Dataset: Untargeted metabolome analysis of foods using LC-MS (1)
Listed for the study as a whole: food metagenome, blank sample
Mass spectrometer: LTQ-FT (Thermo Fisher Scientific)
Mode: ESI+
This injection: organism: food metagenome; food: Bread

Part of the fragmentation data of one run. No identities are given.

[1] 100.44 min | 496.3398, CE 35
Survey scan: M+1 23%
BEGIN PEAKS
183.997 1.000
185.001 0.155
478.400 0.609
479.395 0.869
END PEAKS

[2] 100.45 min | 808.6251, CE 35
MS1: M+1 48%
BEGIN PEAKS
419.354 0.061
496.433 1.000
END PEAKS

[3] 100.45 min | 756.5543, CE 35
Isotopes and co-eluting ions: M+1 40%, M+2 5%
BEGIN PEAKS
215.027 0.377
354.240 0.493
412.993 0.543
422.256 0.412
426.454 0.186
442.242 0.746
456.355 0.273
478.446 0.451
496.517 0.255
500.526 0.151
505.373 0.433
516.317 0.312
526.126 0.220
540.340 0.368
548.644 0.481
598.670 0.228
640.169 0.170
697.251 1.000
721.873 0.307
729.055 0.660
738.525 0.485
741.364 0.793
END PEAKS

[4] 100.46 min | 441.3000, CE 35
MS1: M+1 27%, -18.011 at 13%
BEGIN PEAKS
148.941 0.031
207.130 0.137
230.812 0.060
245.242 0.037
249.291 0.025
269.254 0.042
273.243 0.045
276.110 0.031
283.230 0.043
297.683 0.026
299.167 0.064
309.720 0.025
311.012 0.086
313.199 0.099
321.167 0.061
323.157 0.135
329.317 0.196
337.224 0.073
339.051 0.182
340.391 0.035
341.289 0.032
347.208 0.038
353.083 0.028
355.350 0.031
367.284 0.268
367.942 0.048
371.195 0.025
373.221 0.100
383.239 0.056
385.361 0.266
387.261 0.041
405.336 0.244
422.444 0.211
423.415 1.000
424.263 0.057
426.131 0.056
END PEAKS

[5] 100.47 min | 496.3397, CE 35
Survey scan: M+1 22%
BEGIN PEAKS
183.988 1.000
185.057 0.121
478.400 0.746
479.420 0.620
END PEAKS

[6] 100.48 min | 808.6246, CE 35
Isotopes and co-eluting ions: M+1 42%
BEGIN PEAKS
419.416 0.056
496.423 1.000
END PEAKS

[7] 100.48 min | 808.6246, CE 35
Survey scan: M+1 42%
BEGIN PEAKS
419.369 0.055
496.450 1.000
497.409 0.257
END PEAKS

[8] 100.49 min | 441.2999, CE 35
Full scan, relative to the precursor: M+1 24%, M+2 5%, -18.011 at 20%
BEGIN PEAKS
163.000 0.025
204.085 0.025
207.104 0.149
209.186 0.025
229.128 0.028
245.173 0.053
253.029 0.025
257.274 0.026
268.016 0.047
283.211 0.042
285.035 0.068
295.148 0.032
311.304 0.060
313.119 0.031
316.275 0.026
321.337 0.054
328.316 0.033
329.221 0.031
331.168 0.036
341.253 0.077
357.140 0.044
363.355 0.066
371.404 0.073
385.934 0.065
391.371 0.070
405.337 0.277
413.373 0.088
423.447 1.000
424.447 0.046
END PEAKS

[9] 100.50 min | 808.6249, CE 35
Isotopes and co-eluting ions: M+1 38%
BEGIN PEAKS
419.342 0.040
496.413 1.000
497.382 0.312
END PEAKS

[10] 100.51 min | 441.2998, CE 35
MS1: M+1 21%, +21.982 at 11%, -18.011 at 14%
BEGIN PEAKS
145.056 0.118
161.050 0.074
167.059 0.061
172.911 0.082
189.102 0.089
193.143 0.080
207.214 0.145
212.951 0.104
247.030 0.077
260.167 0.079
263.280 0.428
265.121 0.061
269.190 0.059
272.293 0.076
283.195 0.147
301.119 0.075
311.171 0.226
312.822 0.067
321.334 0.059
328.333 0.066
328.953 0.092
337.286 0.148
338.359 0.131
339.262 0.340
351.290 0.104
356.214 0.064
357.414 0.231
367.798 0.601
373.213 0.127
385.388 0.196
397.785 0.072
405.412 0.335
412.973 0.222
422.482 0.151
423.384 1.000
424.409 0.167
END PEAKS

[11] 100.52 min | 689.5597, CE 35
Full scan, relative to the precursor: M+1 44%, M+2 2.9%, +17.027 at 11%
BEGIN PEAKS
231.205 0.045
291.259 0.063
377.252 0.031
393.252 0.041
395.167 0.038
399.680 0.030
417.310 0.052
420.147 0.057
433.201 0.060
463.135 0.174
464.517 0.049
491.418 0.048
492.551 0.152
502.576 0.029
507.802 0.069
510.690 0.040
515.561 0.089
517.484 0.041
532.252 0.041
549.193 0.035
567.431 0.306
568.277 0.358
571.569 0.064
576.413 0.026
601.679 0.035
607.602 0.033
610.231 0.027
614.234 0.027
625.289 0.042
629.864 0.030
636.573 0.051
643.481 0.065
644.383 0.043
670.685 0.077
671.461 1.000
672.350 0.768
END PEAKS

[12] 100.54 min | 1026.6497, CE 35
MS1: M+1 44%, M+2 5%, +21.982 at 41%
BEGIN PEAKS
431.450 0.372
503.503 0.295
550.057 0.457
645.581 0.403
681.402 0.190
695.876 0.435
698.705 0.266
699.866 0.169
713.362 0.678
714.261 0.103
715.765 0.400
716.663 0.206
729.381 1.000
746.271 0.914
766.871 0.129
770.134 0.350
771.448 0.399
773.281 0.182
816.680 0.511
924.635 0.398
966.976 0.129
978.585 0.170
982.690 0.590
992.223 0.319
1007.908 0.819
1008.683 0.534
1009.303 0.282
END PEAKS

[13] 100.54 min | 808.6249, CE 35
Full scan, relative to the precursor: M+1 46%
BEGIN PEAKS
419.317 0.045
496.452 1.000
497.479 0.377
END PEAKS

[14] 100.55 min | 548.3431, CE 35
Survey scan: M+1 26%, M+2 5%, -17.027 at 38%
BEGIN PEAKS
275.150 0.277
313.352 0.020
413.289 1.000
529.811 0.046
530.842 0.292
END PEAKS

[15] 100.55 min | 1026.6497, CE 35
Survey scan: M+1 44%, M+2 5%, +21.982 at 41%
BEGIN PEAKS
390.160 0.099
405.314 0.124
453.147 0.124
572.605 0.150
648.737 0.126
719.838 0.258
731.631 0.460
755.465 0.370
813.641 0.345
827.566 0.368
874.649 0.439
883.651 0.414
907.787 1.000
913.202 0.111
915.025 0.425
915.690 0.293
938.609 0.893
939.691 0.227
940.852 0.269
951.390 0.137
968.925 0.486
992.605 0.410
1009.258 0.977
1009.946 0.390
END PEAKS

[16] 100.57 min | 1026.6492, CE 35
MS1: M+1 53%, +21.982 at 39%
BEGIN PEAKS
461.684 0.421
496.351 0.278
553.495 1.000
678.575 0.343
683.641 0.161
779.269 0.431
833.497 0.162
835.459 0.504
837.439 0.174
937.959 0.159
980.754 0.435
989.847 0.219
END PEAKS

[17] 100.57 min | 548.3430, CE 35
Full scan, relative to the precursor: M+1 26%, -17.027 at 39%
BEGIN PEAKS
275.070 0.277
413.307 1.000
529.619 0.032
530.830 0.337
END PEAKS

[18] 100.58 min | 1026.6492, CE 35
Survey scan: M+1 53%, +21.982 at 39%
BEGIN PEAKS
405.665 0.208
414.408 0.074
594.976 0.174
669.757 0.108
687.128 0.510
717.602 0.245
758.539 0.333
867.598 0.483
883.642 0.322
901.553 0.287
915.743 1.000
927.646 0.227
939.571 0.419
977.515 0.345
991.876 0.450
1009.568 0.575
1012.138 0.230
END PEAKS

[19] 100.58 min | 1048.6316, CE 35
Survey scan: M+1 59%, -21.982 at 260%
BEGIN PEAKS
419.400 0.405
458.503 0.177
496.555 0.292
518.279 0.899
528.408 0.833
565.532 0.354
580.329 0.440
582.819 0.257
583.623 0.090
585.639 0.100
592.382 0.103
597.471 0.240
600.488 0.309
637.422 0.166
655.766 0.208
675.396 0.272
717.520 0.090
719.750 0.566
729.778 0.135
736.772 0.080
749.971 0.112
753.277 0.176
765.319 0.538
772.625 0.416
888.166 0.127
917.744 1.000
922.326 0.123
955.598 0.314
956.712 0.249
970.864 0.100
975.060 0.197
987.977 0.484
992.683 0.153
994.068 0.330
1012.778 0.650
1030.671 0.694
END PEAKS

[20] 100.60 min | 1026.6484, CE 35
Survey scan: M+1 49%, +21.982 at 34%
BEGIN PEAKS
443.667 0.224
494.488 0.172
587.823 0.082
623.551 0.214
745.804 0.226
865.029 0.158
896.635 0.095
898.889 0.165
909.827 0.167
923.790 0.091
967.443 0.360
1007.501 0.385
1008.863 1.000
END PEAKS

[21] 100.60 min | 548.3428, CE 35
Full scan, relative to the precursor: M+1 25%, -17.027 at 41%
BEGIN PEAKS
275.070 0.259
413.372 1.000
530.260 0.051
530.872 0.281
END PEAKS

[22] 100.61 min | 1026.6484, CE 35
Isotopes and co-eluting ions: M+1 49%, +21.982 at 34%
BEGIN PEAKS
292.938 0.067
496.458 0.615
512.198 0.187
562.188 0.201
683.615 0.075
689.721 0.074
701.708 0.183
715.829 0.115
719.914 0.189
736.478 0.166
748.601 0.094
826.810 0.276
855.608 0.304
859.736 0.157
865.745 0.096
897.743 0.357
915.407 0.143
916.043 0.089
927.553 0.130
932.413 0.083
940.022 0.108
953.826 0.192
963.105 0.198
966.079 0.081
983.181 0.336
991.456 0.129
1008.806 0.212
1009.948 1.000
END PEAKS

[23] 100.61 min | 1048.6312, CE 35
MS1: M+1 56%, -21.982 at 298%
BEGIN PEAKS
368.127 0.113
421.141 0.178
465.315 0.048
496.243 0.187
518.540 1.000
528.397 0.815
587.333 0.126
593.514 0.236
649.620 0.121
689.433 0.119
750.545 0.074
856.175 0.224
889.077 0.171
889.982 0.412
915.347 0.283
919.988 0.380
959.998 0.151
1030.999 0.293
END PEAKS

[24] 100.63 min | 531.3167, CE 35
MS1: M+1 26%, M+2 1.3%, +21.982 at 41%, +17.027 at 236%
BEGIN PEAKS
160.113 0.034
275.231 0.120
289.220 0.092
309.226 0.020
329.120 0.042
389.124 0.055
403.700 0.028
409.209 0.026
413.389 1.000
420.694 0.024
437.391 0.042
438.479 0.026
439.449 0.041
463.193 0.044
471.766 0.024
474.226 0.021
481.293 0.070
482.384 0.063
485.273 0.041
487.755 0.022
499.474 0.054
512.366 0.119
513.417 0.127
515.704 0.025
516.318 0.021
END PEAKS

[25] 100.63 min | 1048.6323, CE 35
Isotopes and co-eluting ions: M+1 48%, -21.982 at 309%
BEGIN PEAKS
409.472 0.082
459.473 0.082
462.752 0.054
518.393 1.000
528.416 0.162
553.113 0.077
820.031 0.049
843.435 0.021
847.131 0.121
912.694 0.021
1030.752 0.091
END PEAKS

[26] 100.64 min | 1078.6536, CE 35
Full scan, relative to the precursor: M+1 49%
BEGIN PEAKS
304.694 1.000
312.272 0.116
363.312 0.265
405.651 0.505
578.399 0.246
665.033 0.268
765.415 0.144
766.360 0.826
812.674 0.677
847.341 0.370
890.327 0.320
912.798 0.078
914.924 0.558
925.081 0.656
1042.890 0.171
1044.538 0.537
END PEAKS

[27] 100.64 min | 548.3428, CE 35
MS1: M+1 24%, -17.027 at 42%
BEGIN PEAKS
275.081 0.321
276.002 0.043
413.321 1.000
414.399 0.371
430.862 0.021
530.321 0.093
530.922 0.439
531.872 0.156
END PEAKS

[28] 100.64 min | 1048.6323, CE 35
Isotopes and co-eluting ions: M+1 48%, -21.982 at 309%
BEGIN PEAKS
451.239 0.163
459.314 0.646
518.320 0.173
519.458 1.000
528.509 0.629
529.432 0.376
704.627 0.301
710.167 0.282
723.506 0.163
772.585 0.213
773.423 0.114
785.219 0.340
876.698 0.124
936.219 0.421
979.764 0.376
1011.859 0.188
1013.663 0.264
1030.896 0.084
1031.770 0.455
END PEAKS

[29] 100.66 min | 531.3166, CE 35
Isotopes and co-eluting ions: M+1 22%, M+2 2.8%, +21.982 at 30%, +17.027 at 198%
BEGIN PEAKS
154.969 0.127
157.149 0.099
227.273 0.206
228.771 0.162
275.274 0.175
291.164 0.087
325.242 0.262
359.305 0.159
361.319 0.081
372.247 0.155
385.242 0.155
386.434 0.123
413.222 0.405
414.927 0.126
418.347 0.112
420.292 0.262
439.387 0.792
441.390 0.132
445.426 0.211
448.280 0.117
456.476 0.281
457.358 0.246
467.724 0.322
469.470 0.083
470.832 0.121
474.518 0.191
475.555 0.236
481.076 0.354
482.481 0.243
485.477 0.336
486.229 0.167
495.538 0.101
499.500 0.302
510.510 0.146
512.486 0.627
513.628 1.000
END PEAKS

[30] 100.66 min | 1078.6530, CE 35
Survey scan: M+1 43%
BEGIN PEAKS
749.851 1.000
1061.692 0.596
END PEAKS

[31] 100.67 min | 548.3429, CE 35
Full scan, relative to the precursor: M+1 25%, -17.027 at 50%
BEGIN PEAKS
275.078 0.338
276.197 0.040
413.313 1.000
414.410 0.323
530.305 0.112
530.973 0.518
531.991 0.101
END PEAKS

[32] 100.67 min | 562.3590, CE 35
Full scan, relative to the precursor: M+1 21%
BEGIN PEAKS
257.098 0.022
264.249 0.029
275.145 0.226
313.190 0.038
413.285 1.000
513.284 0.111
530.325 0.027
531.081 0.052
543.425 0.037
544.487 0.100
END PEAKS

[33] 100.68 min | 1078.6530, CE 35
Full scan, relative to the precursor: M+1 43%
BEGIN PEAKS
464.222 0.158
465.679 0.060
478.692 0.100
549.336 1.000
583.594 0.277
703.949 0.046
755.554 0.077
764.787 0.156
766.519 0.211
812.045 0.080
817.620 0.094
840.835 0.105
881.768 0.086
953.881 0.214
979.554 0.542
1036.265 0.052
1044.761 0.109
END PEAKS

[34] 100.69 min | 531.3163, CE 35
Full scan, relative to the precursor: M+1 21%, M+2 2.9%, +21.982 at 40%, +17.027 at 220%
BEGIN PEAKS
159.041 0.086
185.198 0.048
208.909 0.048
275.184 0.123
277.323 0.064
287.146 0.102
288.145 0.050
296.913 0.083
323.230 0.078
335.284 0.081
341.362 0.081
349.147 0.108
361.281 0.053
363.138 0.114
379.720 0.078
381.055 0.095
397.994 0.079
413.451 0.277
419.447 0.056
421.297 0.156
437.012 0.088
438.453 0.158
439.348 0.432
457.458 0.120
460.152 0.066
462.889 0.199
467.713 0.312
471.144 0.217
475.719 0.142
482.293 0.050
485.340 1.000
487.682 0.121
499.365 0.182
503.982 0.151
512.401 0.251
513.362 0.607
END PEAKS

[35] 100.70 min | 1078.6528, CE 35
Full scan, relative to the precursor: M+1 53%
BEGIN PEAKS
497.544 0.329
510.466 0.245
525.607 0.510
599.445 0.861
765.030 0.154
766.677 0.769
782.475 0.978
929.256 0.567
946.866 0.308
957.500 0.705
1045.032 1.000
1060.543 0.628
END PEAKS

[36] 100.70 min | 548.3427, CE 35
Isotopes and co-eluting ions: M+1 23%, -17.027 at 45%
BEGIN PEAKS
275.126 0.311
276.142 0.047
413.313 1.000
414.313 0.462
513.441 0.034
530.207 0.076
530.897 0.516
531.967 0.194
END PEAKS

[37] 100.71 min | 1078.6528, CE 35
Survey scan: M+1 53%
BEGIN PEAKS
359.110 0.145
459.803 0.062
478.435 0.037
532.653 0.054
535.602 0.071
549.408 0.454
564.934 0.097
593.469 0.071
625.282 0.055
757.727 0.122
766.560 0.049
771.895 0.109
776.767 0.146
822.321 0.075
842.056 0.174
925.047 0.127
937.176 0.093
979.279 1.000
989.614 0.032
991.476 0.045
1004.099 0.058
1045.246 0.245
1061.662 0.506
1062.280 0.060
END PEAKS

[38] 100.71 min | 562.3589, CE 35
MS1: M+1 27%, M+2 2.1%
BEGIN PEAKS
274.178 0.024
275.181 0.128
295.315 0.023
313.155 0.134
314.945 0.025
343.228 0.033
389.724 0.024
410.995 0.033
413.383 1.000
447.037 0.024
490.517 0.022
494.711 0.025
495.449 0.032
502.070 0.035
513.441 0.197
529.886 0.025
531.090 0.063
543.379 0.028
544.618 0.117
END PEAKS

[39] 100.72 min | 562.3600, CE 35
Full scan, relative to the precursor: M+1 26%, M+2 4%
BEGIN PEAKS
175.010 0.029
264.311 0.038
275.150 0.165
313.315 0.040
328.211 0.028
332.208 0.024
371.156 0.023
413.303 1.000
495.397 0.031
503.287 0.029
513.270 0.381
531.089 0.190
543.916 0.059
544.633 0.112
END PEAKS

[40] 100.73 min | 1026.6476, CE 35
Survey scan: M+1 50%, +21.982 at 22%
BEGIN PEAKS
350.219 0.168
419.972 0.284
496.597 0.142
509.353 1.000
584.129 0.251
609.898 0.733
659.530 0.846
662.611 0.937
672.158 0.221
688.585 0.370
704.684 0.198
729.447 0.534
731.575 0.627
749.450 0.507
761.687 0.249
787.293 0.235
831.583 0.393
833.588 0.155
898.499 0.362
900.597 0.155
908.124 0.114
910.966 0.115
924.762 0.228
940.532 0.212
953.427 0.222
974.969 0.505
981.955 0.439
1000.630 0.088
1010.921 0.814
END PEAKS
